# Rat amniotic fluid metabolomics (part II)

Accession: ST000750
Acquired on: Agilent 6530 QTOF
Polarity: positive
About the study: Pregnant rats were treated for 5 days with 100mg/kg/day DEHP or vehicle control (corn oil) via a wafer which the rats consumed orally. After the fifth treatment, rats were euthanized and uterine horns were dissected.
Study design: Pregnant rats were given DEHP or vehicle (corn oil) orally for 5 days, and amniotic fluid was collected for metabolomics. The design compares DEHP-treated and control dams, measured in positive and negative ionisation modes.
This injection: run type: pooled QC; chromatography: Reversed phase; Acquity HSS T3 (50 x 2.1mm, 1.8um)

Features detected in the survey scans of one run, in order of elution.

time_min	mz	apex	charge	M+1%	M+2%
22.25	417.773	5.1e3	-	-	-
22.25	791.956	4.9e3	2	78	-
22.25	280.171	4.5e3	-	-	-
22.25	295.644	4.4e3	-	-	-
22.25	771.479	4.1e3	-	-	-
22.25	773.467	3.9e3	-	-	-
22.25	243.183	3.8e3	-	-	-
22.25	523.798	3.7e3	-	-	-
22.25	774.469	3.5e3	-	-	-
22.25	535.792	3.5e3	1	52	-
22.25	531.797	3.3e3	-	-	-
22.25	800.475	3.1e3	-	-	-
22.25	517.811	3.1e3	-	-	-
22.25	278.632	3.0e3	-	-	-
22.25	686.748	3.0e3	3	105	-
22.25	534.792	2.9e3	-	-	-
22.25	478.325	2.7e3	-	-	-
22.25	770.961	2.4e3	-	-	-
22.25	767.490	2.1e3	-	-	-
22.26	775.983	6.4e3	2	71	-
22.26	433.783	5.5e3	2	59	-
22.26	310.128	5.0e3	2	29	-
22.26	591.261	4.5e3	-	-	-
22.26	544.787	3.1e3	-	-	-
22.26	299.145	3.1e3	-	-	-
22.26	283.631	3.1e3	-	-	-
22.26	949.618	2.9e3	-	-	-
22.26	530.314	2.8e3	-	-	-
22.26	543.774	2.8e3	-	-	-
22.26	971.603	2.8e3	-	-	-
22.26	477.277	2.8e3	-	-	-
22.26	778.975	2.8e3	-	-	-
22.26	403.765	2.6e3	-	-	-
22.26	710.923	2.0e3	2	101	-
22.26	859.531	2.0e3	-	-	-
22.27	476.275	1.1e4	1	21	-
22.27	368.425	5.8e3	-	-	-
22.27	507.310	5.5e3	1	46	-
22.27	537.305	4.6e3	-	-	-
22.27	588.246	4.5e3	1	37	73
22.27	440.790	4.1e3	-	-	-
22.27	602.272	3.5e3	1	44	-
22.27	441.286	3.5e3	-	-	-
22.27	539.311	3.1e3	2	68	-
22.27	550.293	2.7e3	-	-	-
22.27	560.295	2.3e3	-	-	-
22.28	576.280	9.8e3	1	38	45
22.28	540.318	9.7e3	2	56	-
22.28	277.210	4.1e3	-	-	-
22.28	587.312	4.0e3	-	-	-
22.28	289.643	3.7e3	-	-	-
22.28	240.099	2.2e3	-	-	-
22.29	480.310	8.1e3	-	-	-
22.29	551.328	2.5e3	-	-	-
22.29	406.330	2.3e3	-	-	-
22.30	504.310	5.6e3	-	-	-
22.30	381.245	3.3e3	-	-	-
22.30	384.196	3.2e3	-	-	-
22.30	630.309	2.3e3	-	-	-
22.30	271.633	3.9e3	-	-	-
22.30	184.112	2.8e3	-	-	-
22.31	505.301	8.7e3	-	-	-
22.31	299.258	6.5e3	1	23	-
22.31	322.242	3.6e3	-	-	-
22.31	365.263	3.2e3	1	39	-
22.32	337.264	8.7e3	-	-	-
22.32	411.288	5.3e3	-	-	-
22.32	336.256	3.5e3	-	-	-
22.32	392.297	3.3e3	-	-	-
22.32	399.391	2.5e3	-	-	-
22.32	438.287	2.0e3	-	-	-
22.33	323.253	8.0e3	-	-	-
22.33	182.979	4.7e3	-	-	-
22.33	394.275	4.4e3	-	-	-
22.33	269.245	3.6e3	-	-	-
22.33	337.109	2.3e3	-	-	-
22.33	368.261	2.2e3	-	-	-
22.33	369.254	2.1e3	-	-	-
22.33	295.217	2.0e3	-	-	-
22.34	592.338	9.1e3	1	40	-
22.34	414.431	3.4e3	1	34	-
22.34	156.986	2.5e3	-	-	-
22.34	211.933	2.4e3	-	-	-
22.35	329.249	4.3e3	-	-	-
22.35	259.205	3.3e3	-	-	-
22.35	627.534	2.3e3	-	-	-
22.35	491.289	2.1e3	-	-	-
22.35	195.637	2.2e3	-	-	-
22.36	301.640	5.2e3	-	-	-
22.36	565.332	2.8e3	-	-	-
22.36	291.228	2.5e3	-	-	-
22.36	535.322	2.2e3	-	-	-
22.37	309.633	4.0e3	-	-	-
22.37	291.642	3.7e3	2	35	-
22.37	630.314	3.2e3	-	-	-
22.37	628.294	2.3e3	-	-	-
22.37	302.640	2.2e3	-	-	-
22.37	532.805	2.1e3	-	-	-
22.38	322.632	1.0e4	2	35	-
22.38	612.326	1.0e4	1	34	-
22.38	552.319	9.6e3	2	53	-
22.38	550.313	9.5e3	2	56	-
22.38	602.295	9.2e3	1	42	46
22.38	288.642	7.8e3	-	-	-
22.38	373.871	6.8e3	3	59	-
22.38	282.653	6.5e3	-	-	-
22.38	446.792	6.3e3	-	-	-
22.38	551.315	6.1e3	2	46	-
22.38	504.314	5.2e3	-	-	-
22.38	453.801	4.8e3	2	72	-
22.38	284.644	4.4e3	-	-	-
22.38	578.284	4.0e3	-	-	-
22.38	272.666	3.9e3	-	-	-
22.38	288.142	3.6e3	-	-	-
22.38	267.169	3.2e3	-	-	-
22.38	331.619	3.2e3	-	-	-
22.38	583.306	3.1e3	2	70	-
22.38	617.278	3.1e3	-	-	-
22.38	624.286	3.0e3	-	-	-
22.38	503.302	2.8e3	-	-	-
22.38	543.323	2.3e3	-	-	-
22.38	616.256	2.2e3	-	-	-
22.38	556.433	2.1e3	-	-	-
22.38	598.280	2.1e3	-	-	-
22.39	502.291	1.1e4	-	-	-
22.39	560.309	9.6e3	-	-	-
22.39	723.933	2.0e3	2	113	-
22.40	649.450	1.1e4	1	33	-
22.40	693.474	7.9e3	1	43	-
22.40	737.500	5.7e3	1	32	-
22.40	159.609	3.0e3	-	-	-
22.40	781.529	2.9e3	1	62	-
22.41	424.273	4.6e3	-	-	-
22.41	402.263	4.0e3	1	28	-
22.41	413.269	4.0e3	-	-	-
22.41	416.773	3.7e3	-	-	-
22.41	446.284	3.6e3	-	-	-
22.41	411.233	3.5e3	-	-	-
22.41	339.243	3.3e3	-	-	-
22.41	468.302	3.2e3	-	-	-
22.42	280.263	9.8e3	-	-	-
22.42	352.219	8.9e3	-	-	-
22.42	596.364	6.2e3	1	36	-
22.42	303.245	6.0e3	-	-	-
22.42	311.193	5.6e3	-	-	-
22.42	317.662	5.5e3	-	-	-
22.42	277.214	4.4e3	-	-	-
22.42	471.303	2.3e3	-	-	-
22.42	152.949	2.1e3	-	-	-
22.43	323.253	7.7e3	-	-	-
22.43	176.612	6.6e3	2	37	-
22.43	618.353	5.9e3	-	-	-
22.43	415.283	3.6e3	-	-	-
22.43	413.740	2.7e3	-	-	-
22.43	394.758	2.6e3	-	-	-
22.43	414.256	2.4e3	-	-	-
22.44	175.113	7.0e3	2	23	-
22.44	328.159	6.6e3	-	-	-
22.44	324.162	5.3e3	-	-	-
22.44	299.189	4.7e3	-	-	-
22.44	329.244	4.0e3	-	-	-
22.44	429.309	3.0e3	-	-	-
22.44	579.335	3.0e3	-	-	-
22.44	299.252	2.9e3	-	-	-
22.44	287.676	2.8e3	-	-	-
22.44	413.734	2.7e3	-	-	-
22.44	330.245	2.6e3	-	-	-
22.44	383.254	2.5e3	-	-	-
22.44	325.235	2.4e3	-	-	-
22.44	336.249	2.0e3	-	-	-
22.45	469.314	8.1e3	-	-	-
22.45	273.180	6.8e3	-	-	-
22.45	328.161	6.6e3	-	-	-
22.45	365.192	6.2e3	-	-	-
22.45	502.322	4.2e3	1	40	-
22.45	324.242	4.0e3	-	-	-
22.45	183.577	3.2e3	-	-	-
22.45	397.124	2.3e3	-	-	-
22.45	238.627	1.1e4	-	-	-
22.45	382.270	2.6e3	-	-	-
22.45	582.548	2.3e3	-	-	-
22.45	289.646	2.0e3	-	-	-
22.46	209.119	9.8e3	2	21	-
22.46	460.283	3.6e3	-	-	-
22.46	385.255	2.4e3	-	-	-
22.46	380.266	2.0e3	-	-	-
22.47	284.640	1.1e4	2	53	-
22.47	197.119	7.5e3	2	28	-
22.47	274.655	6.5e3	2	36	-
22.47	510.355	6.3e3	1	43	-
22.47	532.340	5.5e3	-	-	-
22.47	319.237	3.0e3	-	-	-
22.47	161.111	2.1e3	-	-	-
22.47	409.261	2.0e3	-	-	-
22.48	168.121	4.1e3	-	-	-
22.48	181.622	3.1e3	-	-	-
22.48	128.986	2.4e3	-	-	-
22.48	383.264	2.3e3	-	-	-
22.48	533.357	2.1e3	-	-	-
22.49	399.299	4.3e3	-	-	-
22.49	146.958	2.5e3	-	-	-
22.49	147.609	2.2e3	-	-	-
22.49	342.189	2.1e3	-	-	-
22.50	333.242	6.8e3	-	-	-
22.50	283.260	6.2e3	-	-	-
22.50	679.420	5.9e3	-	-	-
22.50	494.567	4.2e3	1	40	-
22.50	413.276	4.1e3	-	-	-
22.50	412.292	4.0e3	-	-	-
22.50	171.095	3.5e3	-	-	-
22.50	317.181	8.8e3	-	-	-
22.50	504.343	7.6e3	-	-	-
22.50	159.092	3.4e3	-	-	-
22.50	292.258	3.3e3	-	-	-
22.50	481.357	2.8e3	-	-	-
22.50	440.313	2.5e3	-	-	-
22.50	636.420	2.2e3	-	-	-
22.50	393.292	2.0e3	-	-	-
22.51	293.662	5.2e3	-	-	-
22.51	261.152	5.1e3	-	-	-
22.51	548.369	4.9e3	1	45	-
22.51	570.355	3.8e3	1	34	-
22.51	335.153	3.7e3	-	-	-
22.51	161.109	2.1e3	-	-	-
22.51	566.319	2.0e3	-	-	-
22.52	463.264	6.9e3	2	50	-
22.52	283.264	6.3e3	1	24	-
22.52	469.301	3.8e3	-	-	-
22.52	365.258	3.6e3	-	-	-
22.52	85.963	2.3e3	-	-	-
22.52	634.577	2.0e3	-	-	-
22.53	538.517	4.0e3	-	-	-
22.53	169.990	2.9e3	-	-	-
22.53	371.249	2.8e3	-	-	-
22.53	473.329	2.3e3	-	-	-
22.54	464.311	7.5e3	-	-	-
22.54	360.321	2.5e3	-	-	-
22.54	92.474	2.0e3	-	-	-
22.55	453.264	7.1e3	-	-	-
22.55	413.269	6.4e3	1	36	-
22.55	251.634	5.6e3	-	-	-
22.55	505.241	3.5e3	-	-	-
22.55	627.533	3.3e3	-	-	-
22.55	441.302	2.1e3	-	-	-
22.55	449.370	5.0e3	-	-	-
22.55	453.325	4.9e3	-	-	-
22.55	348.286	4.2e3	-	-	-
22.55	297.268	3.1e3	-	-	-
22.55	57.071	2.5e3	-	-	-
22.55	486.300	2.2e3	-	-	-
22.55	417.271	2.0e3	-	-	-
22.56	334.208	9.9e3	-	-	-
22.56	311.160	5.1e3	-	-	-
22.56	354.179	5.0e3	-	-	-
22.56	909.548	4.1e3	-	-	-
22.56	427.386	3.2e3	-	-	-
22.56	290.650	2.2e3	-	-	-
22.56	408.776	2.2e3	-	-	-
22.56	167.607	2.1e3	-	-	-
22.56	358.328	2.1e3	-	-	-
22.56	323.642	2.1e3	-	-	-
22.57	650.439	8.5e3	1	42	-
22.57	360.711	8.4e3	2	50	-
22.57	704.448	7.1e3	1	40	-
22.57	672.422	5.2e3	1	42	-
22.57	309.220	4.9e3	-	-	-
22.57	427.284	4.1e3	-	-	-
22.57	305.020	2.1e3	-	-	-
22.57	549.344	2.1e3	-	-	-
22.58	344.697	3.4e3	-	-	-
22.58	100.962	2.4e3	-	-	-
22.59	619.440	1.1e4	-	-	-
22.59	273.667	8.6e3	-	-	-
22.59	357.242	8.0e3	-	-	-
22.59	313.315	6.8e3	-	-	-
22.59	431.283	4.7e3	-	-	-
22.59	320.238	3.1e3	-	-	-
22.59	497.340	2.6e3	-	-	-
22.59	296.202	2.5e3	-	-	-
22.59	295.197	2.4e3	-	-	-
22.59	266.167	2.0e3	-	-	-
22.60	366.236	1.1e4	-	-	-
22.60	508.376	9.5e3	1	34	-
22.60	381.212	9.3e3	1	38	-
22.60	281.180	9.2e3	-	-	-
22.60	663.466	8.3e3	1	39	-
22.60	205.632	7.5e3	-	-	-
22.60	707.491	6.1e3	1	44	-
22.60	530.357	5.9e3	-	-	-
22.60	751.518	4.1e3	1	45	-
22.60	409.270	3.8e3	-	-	-
22.60	333.250	3.2e3	-	-	-
22.60	161.608	2.8e3	-	-	-
22.60	358.251	2.7e3	-	-	-
22.60	795.544	2.3e3	-	-	-
22.60	414.284	2.0e3	-	-	-
22.60	287.235	1.1e4	-	-	-
22.60	181.130	1.0e4	-	-	-
22.60	318.672	8.1e3	-	-	-
22.60	662.607	6.8e3	1	62	-
22.60	598.386	5.5e3	1	46	-
22.60	365.263	4.9e3	-	-	-
22.60	327.336	2.8e3	-	-	-
22.60	624.589	2.7e3	1	57	-
22.60	556.341	2.6e3	-	-	-
22.60	563.548	2.5e3	-	-	-
22.60	475.313	2.3e3	-	-	-
22.60	297.648	2.3e3	-	-	-
22.60	377.205	2.0e3	-	-	-
22.61	403.282	5.6e3	-	-	-
22.62	214.141	3.5e3	-	-	-
22.62	380.282	2.4e3	-	-	-
22.62	399.391	2.2e3	-	-	-
22.63	338.206	4.5e3	-	-	-
22.63	144.979	4.3e3	-	-	-
22.63	573.332	2.4e3	-	-	-
22.64	97.972	2.2e3	-	-	-
22.65	104.107	9.8e3	-	-	-
22.65	323.639	7.7e3	2	31	-
22.65	422.297	6.8e3	2	50	-
22.65	291.647	6.6e3	2	41	-
22.65	454.807	5.7e3	2	67	-
22.65	312.163	4.9e3	-	-	-
22.65	554.335	4.7e3	-	-	-
22.65	283.660	4.3e3	-	-	-
22.65	289.650	3.7e3	-	-	-
22.65	402.776	3.6e3	-	-	-
22.65	553.332	3.5e3	-	-	-
22.65	626.303	3.4e3	-	-	-
22.65	431.790	2.0e3	-	-	-
22.65	522.823	7.5e3	-	-	-
22.65	604.315	5.4e3	-	-	-
22.65	552.335	4.9e3	-	-	-
22.65	598.294	3.0e3	-	-	-
22.65	596.373	2.7e3	-	-	-
22.65	724.940	2.3e3	2	96	-
22.66	424.760	9.2e3	2	61	-
22.66	676.428	4.8e3	-	-	-
22.66	622.406	3.6e3	-	-	-
22.66	690.468	3.5e3	-	-	-
22.66	908.529	3.0e3	-	-	-
22.66	910.550	2.7e3	1	56	-
22.66	574.384	2.0e3	-	-	-
22.66	532.340	2.0e3	-	-	-
22.67	629.378	6.2e3	-	-	-
22.67	357.247	4.3e3	-	-	-
22.67	463.330	2.9e3	-	-	-
22.67	666.439	2.5e3	-	-	-
22.67	132.101	2.4e3	-	-	-
22.67	129.046	2.4e3	-	-	-
22.67	559.387	2.2e3	-	-	-
22.67	162.107	2.1e3	-	-	-
22.68	433.783	8.8e3	2	57	-
22.68	311.233	7.4e3	-	-	-
22.68	365.267	6.8e3	-	-	-
22.68	424.171	6.3e3	-	-	-
22.68	378.169	5.4e3	-	-	-
22.68	130.052	3.1e3	-	-	-
22.68	149.060	2.6e3	-	-	-
22.68	701.469	2.4e3	-	-	-
22.68	514.361	2.4e3	-	-	-
22.68	123.045	2.3e3	-	-	-
22.68	467.118	2.2e3	-	-	-
22.69	287.235	4.9e3	-	-	-
22.69	350.236	4.8e3	-	-	-
22.69	336.255	4.0e3	-	-	-
22.69	517.372	2.0e3	-	-	-
22.69	443.126	2.0e3	-	-	-
22.70	198.127	6.4e3	-	-	-
22.70	327.225	4.5e3	-	-	-
22.70	395.264	3.5e3	1	42	-
22.70	400.172	2.8e3	-	-	-
22.70	489.354	2.5e3	-	-	-
22.70	137.061	2.0e3	-	-	-
22.70	339.167	1.1e4	-	-	-
22.70	309.238	1.0e4	-	-	-
22.70	623.431	8.2e3	-	-	-
22.70	455.316	7.2e3	-	-	-
22.70	183.620	4.5e3	-	-	-
22.70	338.240	3.7e3	-	-	-
22.70	303.224	3.4e3	-	-	-
22.70	181.121	2.8e3	-	-	-
22.70	421.783	2.5e3	-	-	-
22.70	376.176	2.0e3	-	-	-
22.71	180.614	8.5e3	-	-	-
22.71	323.242	3.9e3	-	-	-
22.71	308.291	3.0e3	-	-	-
22.71	341.169	2.5e3	-	-	-
22.71	401.268	2.1e3	-	-	-
22.71	456.311	2.0e3	-	-	-
22.72	497.347	3.7e3	-	-	-
22.72	550.388	2.6e3	-	-	-
22.72	572.371	2.6e3	-	-	-
22.72	469.327	2.3e3	-	-	-
22.73	294.671	2.3e3	-	-	-
22.74	481.365	1.2e4	-	-	-
22.74	485.359	1.1e4	1	34	-
22.74	429.301	9.5e3	1	33	-
22.74	666.639	9.2e3	1	53	-
22.74	92.474	2.2e3	-	-	-
